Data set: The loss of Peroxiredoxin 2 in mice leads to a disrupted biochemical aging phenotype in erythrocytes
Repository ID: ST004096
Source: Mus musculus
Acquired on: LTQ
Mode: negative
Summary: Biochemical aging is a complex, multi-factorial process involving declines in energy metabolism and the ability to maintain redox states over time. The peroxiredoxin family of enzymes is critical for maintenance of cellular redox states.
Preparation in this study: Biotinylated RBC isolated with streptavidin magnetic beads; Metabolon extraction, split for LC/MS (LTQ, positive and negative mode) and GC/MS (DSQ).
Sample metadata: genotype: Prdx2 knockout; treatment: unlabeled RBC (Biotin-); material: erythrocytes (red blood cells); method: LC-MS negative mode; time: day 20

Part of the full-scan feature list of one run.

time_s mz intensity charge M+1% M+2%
349 697.0 1.2e4 - - -
349 816.6 1.0e4 - - -
349 637.5 7.3e3 - - -
349 304.4 6.0e3 - - -
349 428.5 5.0e3 - - -
349 770.9 4.8e3 - - -
349 602.7 4.7e3 - - -
349 673.6 4.1e3 - - -
349 455.3 3.9e3 - - -
350 451.3 9.1e3 - - -
350 902.7 7.9e3 - - -
350 495.9 6.3e3 - - -
350 577.4 3.6e3 - - -
350 618.7 1.5e4 - - -
350 400.3 1.5e4 - - -
350 407.6 1.1e4 - - -
350 750.5 8.4e3 1 60 -
350 638.3 7.3e3 - - -
350 374.3 7.3e3 - - -
350 665.6 7.2e3 - - -
350 287.4 6.0e3 - - -
350 342.5 5.2e3 - - -
350 878.7 5.1e3 - - -
350 888.2 1.4e4 1 69 -
350 666.8 1.1e4 - - -
350 619.8 1.0e4 - - -
350 398.4 9.4e3 - - -
350 323.4 6.8e3 - - -
350 273.2 6.0e3 - - -
350 371.1 5.5e3 - - -
350 850.3 4.8e3 - - -
350 572.8 3.7e3 - - -
350 827.8 3.6e3 - - -
351 176.2 1.0e4 - - -
351 692.2 9.5e3 - - -
351 707.7 8.5e3 1 71 -
351 128.2 6.8e3 - - -
351 563.7 6.7e3 - - -
351 416.4 6.2e3 - - -
351 680.4 6.0e3 - - -
351 569.8 1.1e4 - - -
351 636.7 9.0e3 - - -
351 375.0 7.7e3 - - -
351 188.2 5.8e3 - - -
351 688.9 5.2e3 - - -
351 814.5 4.3e3 - - -
352 392.5 1.5e4 - - -
352 775.8 1.0e4 - - -
352 749.5 1.0e4 - - -
352 596.9 9.3e3 - - -
352 412.5 8.0e3 - - -
352 440.7 7.4e3 - - -
352 302.4 6.9e3 - - -
352 723.4 6.0e3 - - -
352 494.6 3.8e3 - - -
352 808.5 1.2e4 - - -
352 182.2 9.6e3 - - -
352 413.3 8.4e3 1 43 -
352 402.3 7.6e3 - - -
352 677.0 4.9e3 - - -
352 422.5 3.8e3 - - -
352 820.8 1.2e4 - - -
352 804.6 1.1e4 - - -
352 792.5 1.1e4 - - -
352 691.5 1.0e4 - - -
352 721.5 8.2e3 - - -
352 872.5 8.2e3 - - -
352 864.7 5.9e3 1 84 -
352 534.7 5.4e3 - - -
352 307.3 4.7e3 - - -
353 353.4 1.1e4 - - -
353 356.7 9.1e3 - - -
353 821.3 7.8e3 - - -
353 379.3 7.2e3 - - -
353 668.5 6.8e3 - - -
353 852.5 6.5e3 - - -
353 411.5 6.4e3 - - -
353 415.1 6.3e3 - - -
353 240.3 5.9e3 - - -
353 192.2 5.6e3 - - -
353 674.8 5.4e3 - - -
353 610.4 5.3e3 - - -
353 337.5 5.1e3 - - -
353 658.4 5.0e3 - - -
353 623.7 4.8e3 - - -
353 905.8 4.8e3 - - -
353 336.4 4.3e3 - - -
353 260.1 4.2e3 - - -
353 829.6 4.2e3 - - -
353 287.4 4.2e3 - - -
353 655.7 3.2e3 - - -
353 804.0 9.7e3 - - -
353 363.3 8.7e3 - - -
353 170.2 7.6e3 - - -
353 637.4 7.4e3 - - -
353 280.4 7.0e3 - - -
353 542.8 6.6e3 - - -
353 666.3 6.3e3 - - -
353 851.5 5.8e3 - - -
353 675.8 4.4e3 - - -
353 247.2 4.1e3 - - -
353 907.5 3.8e3 - - -
353 504.3 3.7e3 - - -
353 751.7 3.6e3 - - -
353 701.6 3.3e3 - - -
354 187.2 1.3e4 - - -
354 636.7 1.2e4 - - -
354 694.7 1.1e4 - - -
354 340.4 9.7e3 - - -
354 413.0 8.4e3 - - -
354 174.2 8.3e3 - - -
354 882.6 7.0e3 - - -
354 291.3 5.8e3 - - -
354 507.8 5.2e3 - - -
354 592.7 4.8e3 - - -
354 826.3 4.3e3 - - -
354 238.3 4.2e3 - - -
354 795.5 4.0e3 - - -
354 543.4 3.8e3 - - -
354 304.3 3.1e3 - - -
354 521.6 3.1e3 - - -
354 663.7 1.3e4 - - -
354 574.6 1.0e4 - - -
354 664.8 9.1e3 - - -
354 863.2 7.3e3 - - -
354 849.0 6.2e3 1 71 -
354 598.0 4.8e3 - - -
354 616.6 4.2e3 - - -
354 488.5 4.1e3 - - -
354 224.1 4.0e3 - - -
354 704.6 3.0e3 - - -
354 644.7 9.6e3 - - -
354 399.9 7.1e3 - - -
354 908.2 6.2e3 - - -
354 483.5 5.3e3 - - -
354 554.2 5.0e3 - - -
354 745.5 4.5e3 - - -
354 294.2 4.4e3 - - -
355 855.7 1.6e4 - - -
355 845.6 1.2e4 - - -
355 722.0 8.9e3 - - -
355 828.5 8.3e3 - - -
355 837.4 8.1e3 1 54 -
355 386.9 6.5e3 - - -
355 682.7 5.6e3 - - -
355 455.3 4.4e3 - - -
355 433.4 4.1e3 - - -
355 724.5 4.0e3 - - -
355 888.6 1.6e4 1 44 -
355 462.4 1.2e4 - - -
355 396.4 1.2e4 - - -
355 327.2 1.1e4 - - -
355 879.6 9.5e3 - - -
355 463.4 7.5e3 - - -
355 866.4 6.5e3 - - -
355 676.7 5.6e3 - - -
355 196.1 5.5e3 - - -
355 415.7 5.0e3 - - -
355 703.3 5.0e3 - - -
355 375.4 4.5e3 - - -
355 398.8 1.4e4 - - -
355 250.3 1.3e4 - - -
355 878.7 9.5e3 - - -
355 520.5 7.2e3 - - -
355 709.6 6.9e3 - - -
355 681.8 6.1e3 - - -
355 356.2 6.0e3 - - -
355 907.2 5.8e3 - - -
355 386.4 4.9e3 - - -
355 690.6 4.8e3 - - -
355 472.9 4.6e3 - - -
355 784.4 4.4e3 - - -
355 110.2 3.2e3 - - -
356 870.3 1.3e4 - - -
356 662.8 1.2e4 - - -
356 464.9 9.5e3 - - -
356 716.9 7.4e3 - - -
356 827.4 5.3e3 - - -
356 385.1 5.2e3 - - -
356 902.5 5.0e3 - - -
356 235.2 3.9e3 - - -
356 652.7 3.8e3 - - -
356 666.6 3.5e3 - - -
356 461.1 1.3e4 - - -
356 372.2 1.0e4 - - -
356 443.1 6.3e3 - - -
356 890.5 4.3e3 - - -
356 438.4 4.0e3 - - -
357 193.2 7.8e3 - - -
357 830.4 7.5e3 - - -
357 425.4 6.9e3 - - -
357 126.2 6.8e3 - - -
357 342.3 4.3e3 - - -
357 882.8 4.0e3 - - -
357 496.5 3.4e3 - - -
357 467.6 3.4e3 - - -
357 335.4 3.3e3 - - -
357 434.5 3.0e3 - - -
357 862.3 1.5e4 - - -
357 395.4 1.2e4 - - -
